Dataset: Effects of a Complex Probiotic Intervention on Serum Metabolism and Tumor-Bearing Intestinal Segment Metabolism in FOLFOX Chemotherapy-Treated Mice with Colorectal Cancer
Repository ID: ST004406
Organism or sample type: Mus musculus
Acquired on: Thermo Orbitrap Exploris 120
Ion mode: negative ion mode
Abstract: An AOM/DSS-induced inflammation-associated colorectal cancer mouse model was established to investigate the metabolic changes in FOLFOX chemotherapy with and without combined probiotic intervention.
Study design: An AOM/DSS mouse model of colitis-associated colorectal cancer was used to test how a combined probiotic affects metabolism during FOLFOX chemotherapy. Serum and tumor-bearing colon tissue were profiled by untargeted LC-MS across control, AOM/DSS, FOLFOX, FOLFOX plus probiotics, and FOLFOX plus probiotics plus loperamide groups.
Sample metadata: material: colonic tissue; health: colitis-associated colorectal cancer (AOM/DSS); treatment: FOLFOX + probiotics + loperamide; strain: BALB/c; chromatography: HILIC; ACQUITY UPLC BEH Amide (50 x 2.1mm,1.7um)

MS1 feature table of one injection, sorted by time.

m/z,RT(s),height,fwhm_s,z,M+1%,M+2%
84.620,103,1.4e6,4,-,-,-
361.123,103,1.3e6,8,1,18,-
803.588,103,1.2e6,5,1,52,-
762.540,103,9.2e5,5,-,-,-
843.583,103,8.2e5,5,1,44,-
84.732,103,5.7e5,5,-,-,-
366.134,103,5.3e5,6,-,-,-
83.025,103,5.3e5,29,-,-,-
461.107,103,3.2e5,4,-,-,-
846.559,103,3.0e5,6,-,-,-
875.574,103,2.9e5,5,1,53,-
786.574,103,2.4e5,5,-,-,-
835.511,103,2.3e5,5,1,52,46
616.468,103,1.9e5,5,-,-,-
903.589,103,1.5e5,9,-,-,-
819.492,103,1.2e5,3,-,-,-
166.014,103,1.2e5,9,-,-,-
747.563,104,9.9e5,5,1,44,-
750.540,104,5.0e5,7,1,51,-
263.096,104,4.9e5,9,-,-,-
813.541,104,3.9e5,3,-,-,-
154.050,104,2.8e5,11,-,-,-
798.575,104,1.7e5,4,-,-,-
182.031,104,1.5e5,24,-,-,-
789.575,104,1.4e5,6,-,-,-
184.061,104,1.3e5,9,-,-,-
222.037,104,1.2e5,6,-,-,-
151.061,104,1.1e5,3,-,-,-
80.965,105,1.3e6,4,-,-,-
98.027,105,8.9e5,7,-,-,-
110.975,105,7.0e5,4,-,-,-
979.629,105,5.9e5,3,1,59,-
146.027,105,5.5e5,5,-,-,-
374.074,105,4.8e5,4,-,-,-
723.517,105,4.5e5,6,1,44,26
626.344,105,4.3e5,5,1,31,-
159.029,105,3.5e5,31,-,-,-
492.344,105,3.2e5,4,-,-,-
455.176,105,2.9e5,5,-,-,-
929.513,105,2.2e5,4,-,-,-
629.319,105,1.8e5,3,-,-,-
364.123,105,1.5e5,8,-,-,-
322.113,105,1.3e5,9,-,-,-
116.035,105,1.2e5,9,-,-,-
155.001,105,1.3e6,30,-,-,-
605.319,105,8.5e5,4,1,39,-
578.300,105,6.8e5,4,1,24,21
138.055,105,5.5e5,4,-,-,-
733.547,105,5.2e5,4,1,34,-
392.181,105,5.1e5,4,-,-,-
371.242,105,4.0e5,6,-,-,-
99.006,105,3.5e5,16,-,-,-
490.328,105,3.4e5,3,-,-,-
313.040,105,2.8e5,3,-,-,-
893.550,105,2.7e5,3,-,-,-
239.058,105,2.7e5,5,-,-,-
148.007,105,2.3e5,5,-,-,-
564.365,105,1.8e5,3,-,-,-
933.546,105,1.6e5,3,-,-,-
641.354,105,1.4e5,3,-,-,-
420.124,105,1.3e5,3,-,-,-
582.375,106,1.2e6,4,-,-,-
869.552,106,9.7e5,4,1,48,-
905.515,106,9.1e5,4,1,59,-
467.299,106,6.4e5,5,1,28,-
585.350,106,5.4e5,3,-,-,-
359.066,106,4.0e5,3,-,-,-
362.041,106,3.7e5,3,-,-,-
335.022,106,3.2e5,3,-,-,-
340.059,106,3.1e5,3,-,-,-
143.991,106,2.9e5,18,-,-,-
378.015,106,2.8e5,3,-,-,-
236.991,106,2.4e5,20,-,-,-
172.957,106,2.4e5,13,-,-,-
375.041,106,1.7e5,3,-,-,-
154.947,106,1.6e5,15,-,-,-
299.046,106,1.6e5,3,-,-,-
309.278,106,1.5e5,27,-,-,-
528.307,107,1.1e6,3,1,26,-
488.312,107,7.4e5,3,-,-,-
583.335,107,5.3e5,3,-,-,-
177.040,107,5.2e5,34,-,-,-
541.323,107,4.8e5,3,-,-,-
485.089,107,4.6e5,5,-,-,-
183.027,107,4.3e5,9,-,-,-
121.029,107,4.2e5,35,-,-,-
549.289,107,3.4e5,3,-,-,-
219.977,107,3.0e5,18,-,-,-
434.237,107,2.9e5,4,-,-,-
101.028,107,2.3e5,9,-,-,-
113.024,107,1.7e5,29,-,-,-
179.037,107,1.3e5,31,-,-,-
161.913,107,1.3e5,4,-,-,-
203.999,107,1.3e5,15,-,-,-
284.078,107,1.2e5,3,-,-,-
907.530,107,1.2e6,4,1,55,-
538.349,107,1.1e6,4,1,33,-
73.029,107,6.9e5,44,-,-,-
386.074,107,6.8e5,14,-,-,-
547.274,107,6.5e5,3,-,-,-
